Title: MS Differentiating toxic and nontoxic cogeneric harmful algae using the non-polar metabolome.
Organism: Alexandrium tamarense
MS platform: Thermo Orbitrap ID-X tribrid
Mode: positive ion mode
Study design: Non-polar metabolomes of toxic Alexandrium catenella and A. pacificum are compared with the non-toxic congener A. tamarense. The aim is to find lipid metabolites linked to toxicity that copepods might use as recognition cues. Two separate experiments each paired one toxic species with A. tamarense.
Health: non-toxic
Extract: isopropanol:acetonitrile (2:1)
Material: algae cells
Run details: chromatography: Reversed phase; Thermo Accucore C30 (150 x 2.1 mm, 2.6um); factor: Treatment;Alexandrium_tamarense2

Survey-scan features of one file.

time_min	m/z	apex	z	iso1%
1.91	355.284	1.8e6	1	30
1.91	297.242	1.5e6	-	-
1.91	377.290	1.2e6	-	-
1.91	227.201	1.0e6	-	-
1.91	396.241	9.2e5	-	-
1.91	319.263	8.9e5	-	-
1.91	407.316	7.6e5	-	-
1.92	634.452	1.4e6	1	39
1.92	279.232	1.0e6	-	-
1.93	581.399	2.5e6	1	42
1.93	546.400	1.7e6	1	37
1.93	590.426	1.5e6	1	44
1.93	626.463	1.1e6	-	-
1.93	642.220	7.4e5	-	-
1.94	607.183	4.5e6	1	34
1.94	468.405	2.5e6	1	28
1.94	685.251	2.0e6	1	56
1.94	625.193	1.2e6	1	40
1.95	360.362	1.1e6	1	31
1.95	415.361	1.0e6	-	-
1.95	391.263	9.7e5	-	-
1.96	428.373	3.5e6	1	23
1.96	484.436	2.5e6	1	30
1.96	440.373	2.4e6	1	32
1.96	502.374	1.9e6	1	28
1.96	498.452	9.7e5	1	44
1.96	524.467	8.1e5	-	-
1.96	283.263	7.7e5	-	-
1.97	470.420	2.0e6	1	46
1.97	510.452	1.6e6	1	30
1.97	365.269	1.4e6	-	-
1.97	419.313	1.2e6	-	-
1.97	341.248	1.1e6	-	-
1.97	612.447	1.0e6	1	39
1.97	349.310	8.8e5	-	-
1.97	582.473	7.5e5	-	-
1.98	456.368	4.3e6	1	28
1.98	470.384	3.4e6	1	33
1.98	498.415	3.0e6	-	-
1.98	384.347	2.7e6	1	37
1.98	504.389	2.4e6	1	31
1.98	369.264	2.4e6	1	30
1.98	337.237	2.3e6	1	25
1.98	386.290	2.2e6	1	17
1.98	526.447	1.8e6	-	-
1.98	500.431	1.3e6	1	36
1.98	453.357	1.2e6	-	-
1.98	496.400	9.7e5	-	-
1.98	488.395	9.0e5	-	-
1.98	626.499	8.8e5	-	-
1.98	582.436	8.4e5	-	-
1.98	714.515	7.5e5	-	-
1.98	305.211	7.5e5	-	-
1.98	357.242	2.0e6	1	18
1.98	590.390	1.5e6	-	-
1.98	440.410	1.3e6	-	-
1.98	402.300	1.1e6	-	-
1.98	684.505	1.0e6	-	-
1.99	427.342	8.4e5	-	-
2.00	840.478	1.2e6	1	55
2.01	979.740	2.8e6	1	77
2.01	395.316	1.4e6	1	34
2.03	1278.745	3.5e6	1	99
2.03	648.891	3.2e6	-	-
2.03	535.321	2.8e6	1	33
2.03	630.379	1.6e6	1	36
2.03	377.236	1.4e6	-	-
2.03	575.397	1.1e6	-	-
2.03	570.358	1.1e6	1	40
2.03	614.484	8.8e5	1	47
2.03	571.342	7.9e5	-	-
2.04	963.567	4.2e6	2	119
2.04	574.395	3.6e6	1	20
2.04	356.352	1.3e6	-	-
2.04	377.269	1.1e6	-	-
2.04	570.458	1.0e6	1	37
2.04	1279.247	7.4e5	-	-
2.05	360.363	5.0e6	1	34
2.05	450.321	1.0e6	-	-
2.05	526.431	9.7e5	-	-
2.05	405.264	8.5e5	-	-
2.05	510.343	7.9e5	-	-
2.05	402.358	7.3e5	-	-
2.05	422.290	7.2e5	-	-
2.05	688.521	7.1e5	-	-
2.06	602.426	9.6e5	-	-
2.06	510.415	8.7e5	1	45
2.07	353.389	2.8e6	1	23
2.07	560.416	7.6e5	-	-
2.08	309.242	2.9e6	1	22
2.08	484.400	2.8e6	1	26
2.08	516.390	2.0e6	1	32
2.08	530.405	1.3e6	1	28
2.08	430.389	1.2e6	1	25
2.08	482.405	1.0e6	-	-
2.09	676.421	4.7e6	-	-
2.09	454.389	1.9e6	1	36
2.09	331.190	1.7e6	-	-
2.09	588.411	1.7e6	-	-
2.09	584.452	1.6e6	-	-
2.09	467.373	1.5e6	1	29
2.09	416.337	1.4e6	1	31
2.09	391.263	1.2e6	-	-
2.09	556.442	1.1e6	-	-
2.09	607.183	9.3e5	1	57
2.09	600.468	8.5e5	-	-
2.09	438.379	8.0e5	-	-
2.09	596.452	7.8e5	-	-
2.09	544.421	1.2e6	-	-
2.09	671.272	7.9e5	-	-
2.09	493.350	7.9e5	-	-
2.10	285.290	2.6e6	-	-
2.10	379.321	2.5e6	1	24
2.10	587.321	1.8e6	-	-
2.10	589.319	1.6e6	-	-
2.10	489.355	1.6e6	1	31
2.10	570.436	1.6e6	-	-
2.10	701.246	1.5e6	1	54
2.10	641.188	1.5e6	-	-
2.10	333.279	1.2e6	-	-
2.10	512.416	1.1e6	-	-
2.10	519.366	1.1e6	-	-
2.10	505.350	9.9e5	-	-
2.10	686.484	9.5e5	-	-
2.10	549.376	9.5e5	-	-
2.10	491.334	9.3e5	-	-
2.10	603.423	8.2e5	-	-
2.10	647.450	7.8e5	-	-
2.11	746.521	3.4e6	1	51
2.11	626.426	2.7e6	1	39
2.11	369.300	1.9e6	1	32
2.11	391.282	1.9e6	-	-
2.11	532.385	1.4e6	-	-
2.11	475.339	1.2e6	-	-
2.11	533.381	1.1e6	1	46
2.11	591.423	1.1e6	-	-
2.11	463.339	1.1e6	-	-
2.11	439.342	9.3e5	-	-
2.11	419.313	8.9e5	-	-
2.11	449.324	8.6e5	-	-
2.11	633.434	8.5e5	1	43
2.11	630.511	8.4e5	-	-
2.11	605.403	7.5e5	-	-
2.11	559.397	7.5e5	-	-
2.11	399.347	7.4e5	-	-
2.11	593.403	7.3e5	-	-
2.11	468.390	7.1e5	-	-
2.12	735.498	2.0e6	-	-
2.12	730.543	1.5e6	1	60
2.12	461.324	8.0e5	-	-
2.13	774.516	1.0e6	-	-
2.13	589.408	8.2e5	-	-
2.13	591.387	8.1e5	-	-
2.14	835.529	2.9e6	1	55
2.14	468.441	2.8e6	1	33
2.14	482.457	1.9e6	1	30
2.14	477.355	9.7e5	-	-
2.14	535.397	9.2e5	-	-
2.14	644.473	9.1e5	-	-
2.14	561.376	8.2e5	-	-
2.14	531.274	7.9e5	-	-
2.14	435.345	7.8e5	-	-
2.14	700.500	7.7e5	1	58
2.15	398.363	2.8e6	1	24
2.15	830.574	2.7e6	1	48
2.15	848.585	1.7e6	1	60
2.15	730.531	1.5e6	-	-
2.15	363.326	1.2e6	-	-
2.15	829.578	1.1e6	-	-
2.15	407.352	1.1e6	-	-
2.15	782.578	7.8e5	-	-
2.15	744.526	7.1e5	-	-
2.16	528.426	2.4e6	1	29
2.16	686.505	2.4e6	1	37
2.16	311.237	2.3e6	1	23
2.16	542.442	2.2e6	-	-
2.16	433.329	2.1e6	-	-
2.16	870.573	1.6e6	1	45
2.16	480.787	1.4e6	-	-
2.16	853.540	1.3e6	1	82
2.16	1055.622	1.3e6	-	-
2.16	630.379	1.2e6	-	-
2.16	670.489	1.1e6	-	-
2.16	577.408	1.1e6	-	-
2.16	616.442	1.1e6	-	-
2.16	698.520	1.1e6	-	-
2.16	535.321	1.1e6	-	-
2.16	658.489	1.0e6	-	-
2.16	297.279	1.0e6	-	-
2.16	571.342	9.7e5	-	-
2.16	834.533	9.7e5	-	-
2.16	481.786	9.4e5	-	-
2.16	446.307	8.1e5	-	-
2.16	712.500	7.9e5	-	-
2.16	634.453	7.8e5	-	-
2.16	698.484	7.5e5	-	-
2.17	353.305	4.5e6	1	22
2.17	1278.745	4.2e6	1	79
2.17	642.479	4.0e6	1	31
2.17	718.468	3.8e6	1	56
2.17	411.347	3.4e6	1	34
2.17	409.331	2.4e6	1	32
2.17	732.484	2.1e6	1	64
2.17	568.457	1.7e6	1	35
2.17	547.397	1.6e6	-	-
2.17	628.478	1.6e6	-	-
2.17	554.442	1.5e6	-	-
2.17	393.336	1.4e6	-	-
2.17	293.226	1.1e6	-	-
2.17	173.448	1.1e6	-	-
2.17	370.332	8.3e5	-	-
2.17	630.458	8.1e5	-	-
2.17	619.418	8.0e5	-	-
2.17	602.463	7.4e5	-	-
2.18	598.453	4.2e6	1	34
2.18	724.411	3.6e6	1	46
2.18	682.363	3.0e6	1	33
2.18	637.305	2.8e6	-	-
2.18	738.426	2.2e6	1	59
2.18	405.298	1.9e6	-	-
2.18	563.392	1.1e6	-	-
2.18	525.415	8.4e5	-	-
2.18	756.526	8.3e5	-	-
2.18	487.795	8.3e5	-	-
2.18	405.264	7.6e5	-	-
2.18	488.794	7.2e5	-	-
2.19	383.316	2.4e6	1	24
2.19	603.408	1.2e6	-	-
2.19	642.458	1.1e6	-	-
2.19	714.515	9.9e5	-	-
2.19	519.402	9.3e5	-	-
2.19	728.531	8.5e5	-	-
2.19	335.294	7.4e5	-	-
2.19	557.461	7.3e5	-	-
2.20	609.198	5.3e6	1	37
2.20	554.426	3.6e6	1	34
2.20	980.558	3.3e6	1	57
2.20	656.452	2.0e6	-	-
2.20	559.382	1.5e6	-	-
2.20	582.473	1.4e6	-	-
2.20	572.452	1.3e6	-	-
2.20	1012.478	8.7e5	-	-
2.20	353.389	8.4e5	-	-
2.20	644.510	8.3e5	-	-
2.20	435.395	8.2e5	-	-
2.20	669.256	3.6e6	1	40
2.20	428.373	2.3e6	-	-
2.20	510.400	2.2e6	-	-
2.20	1217.389	1.8e6	1	109
2.20	356.316	1.6e6	-	-
2.20	596.489	1.6e6	-	-
2.20	538.447	1.5e6	-	-
2.20	528.462	1.5e6	-	-
2.20	610.504	1.4e6	1	48
2.20	558.436	1.1e6	-	-
2.20	758.472	1.1e6	-	-
2.20	844.557	1.1e6	-	-
2.20	640.204	1.1e6	-	-
2.20	650.225	9.1e5	-	-
2.20	656.473	8.8e5	-	-
2.20	518.348	8.5e5	-	-
2.20	441.357	8.1e5	-	-
2.21	425.363	2.5e6	1	39
2.21	279.232	1.6e6	-	-
2.21	466.374	1.6e6	-	-
2.21	471.329	1.3e6	-	-
2.21	672.505	1.0e6	-	-
2.21	566.514	7.9e5	-	-
2.21	724.536	7.8e5	-	-
2.21	740.531	7.2e5	-	-
2.21	585.456	7.1e5	-	-
2.22	868.509	2.9e6	1	58
2.22	423.347	2.4e6	-	-
2.22	510.452	2.0e6	1	42
2.22	468.405	1.9e6	1	31
2.22	465.394	1.7e6	1	32
2.22	389.269	1.7e6	-	-
2.22	552.499	1.3e6	1	39
2.22	586.468	1.3e6	-	-
2.22	365.305	1.3e6	-	-
2.22	384.347	1.1e6	-	-
2.22	684.505	1.1e6	-	-
2.22	615.404	1.0e6	1	40
2.22	686.520	9.3e5	-	-
2.22	347.294	9.3e5	-	-
2.22	570.458	8.9e5	-	-
2.22	742.547	8.5e5	-	-
2.22	452.337	8.5e5	-	-
2.22	616.478	8.0e5	-	-
2.22	574.431	7.5e5	-	-
2.22	772.557	7.2e5	-	-
2.22	558.473	7.1e5	-	-
2.23	456.405	5.0e6	1	32
2.23	484.436	4.5e6	1	42
2.23	367.321	3.3e6	1	26
2.23	470.420	2.4e6	1	36
2.23	556.457	2.3e6	-	-
2.23	482.420	2.1e6	1	33
2.23	412.379	2.1e6	1	27
2.23	598.468	1.7e6	-	-
2.23	454.426	1.6e6	-	-
2.23	530.442	1.2e6	-	-
2.23	700.536	1.0e6	1	35
2.23	427.303	8.3e5	-	-
2.23	349.310	8.1e5	-	-
2.24	442.389	5.1e6	1	24
2.24	772.521	1.8e6	1	58
2.24	666.458	1.4e6	1	44
2.24	628.515	1.3e6	-	-
2.24	430.389	1.0e6	-	-
2.24	630.494	8.6e5	-	-
2.24	526.431	7.6e5	-	-
2.24	482.405	7.4e5	-	-
2.24	754.547	7.2e5	-	-
2.25	868.557	2.3e6	1	52
2.25	774.552	2.1e6	1	59
2.25	461.360	2.0e6	1	38
2.25	592.388	1.6e6	-	-
2.25	640.515	1.4e6	-	-
2.25	486.415	1.4e6	1	33
2.25	469.389	1.4e6	-	-
2.25	614.463	1.2e6	-	-
2.25	668.510	1.1e6	-	-
2.25	726.552	9.9e5	-	-
2.25	391.357	9.1e5	-	-
2.25	740.567	9.1e5	-	-
2.25	556.363	7.4e5	-	-
2.26	526.483	2.4e6	1	34
2.26	680.473	1.9e6	1	50
2.26	500.431	1.8e6	1	35
2.26	512.467	1.8e6	-	-
2.26	612.484	1.7e6	1	42
2.26	756.456	1.6e6	-	-
2.26	600.484	1.2e6	-	-
2.26	712.536	1.1e6	-	-
2.26	770.542	1.1e6	-	-
2.26	524.431	1.0e6	-	-
2.26	455.373	9.8e5	-	-
2.26	694.489	9.5e5	-	-
2.26	491.371	9.1e5	-	-
2.26	438.379	8.4e5	-	-
2.26	477.355	8.3e5	-	-
2.26	599.471	8.0e5	-	-
2.26	520.363	7.8e5	-	-
2.26	736.479	7.2e5	-	-
2.27	540.462	2.3e6	1	38
2.27	381.420	2.1e6	-	-
2.27	570.473	1.9e6	-	-
2.27	568.494	1.7e6	-	-
2.27	896.588	1.4e6	-	-
2.27	670.526	1.4e6	-	-
2.27	668.546	1.4e6	-	-
2.27	614.499	1.3e6	-	-
2.27	393.373	1.3e6	-	-
2.27	676.500	1.2e6	-	-
2.27	638.536	1.1e6	1	45
2.27	640.478	1.1e6	-	-
2.27	714.552	9.8e5	1	44
2.27	629.482	9.7e5	-	-
2.27	666.531	8.0e5	-	-
2.27	892.555	7.8e5	-	-
2.27	768.562	7.7e5	-	-
2.27	652.515	7.3e5	-	-
2.28	596.525	1.9e6	-	-
2.28	437.363	1.9e6	1	44
2.28	472.400	1.7e6	-	-
2.28	816.490	1.6e6	1	59
2.28	495.404	1.4e6	-	-
2.28	570.379	1.1e6	-	-
2.28	583.513	7.4e5	-	-
2.29	526.447	3.1e6	1	38
2.29	554.478	2.4e6	1	42
2.29	786.537	2.3e6	1	40
2.29	409.368	1.7e6	1	36
2.29	552.462	1.6e6	-	-
2.29	654.531	1.4e6	-	-
2.29	479.410	1.2e6	-	-
2.29	964.563	1.2e6	1	67
2.29	624.483	1.0e6	-	-
2.29	496.472	9.3e5	-	-
2.29	638.499	8.9e5	-	-
2.29	382.340	8.7e5	-	-
2.29	610.468	8.4e5	-	-
2.29	507.404	8.3e5	-	-
2.29	499.419	8.0e5	-	-
2.29	625.428	8.0e5	-	-
2.29	361.310	7.3e5	-	-
2.29	682.489	7.3e5	-	-
2.30	512.431	3.0e6	1	39
2.30	289.216	2.8e6	1	25
2.30	397.331	2.8e6	1	25
2.30	818.505	2.7e6	1	56
2.30	421.368	2.7e6	1	27
2.30	426.394	2.7e6	1	30
2.30	351.326	2.5e6	-	-
2.30	524.467	2.2e6	1	37
2.30	496.436	1.6e6	1	32
2.30	509.420	1.6e6	1	31
2.30	451.378	1.3e6	-	-
2.30	481.389	1.2e6	-	-
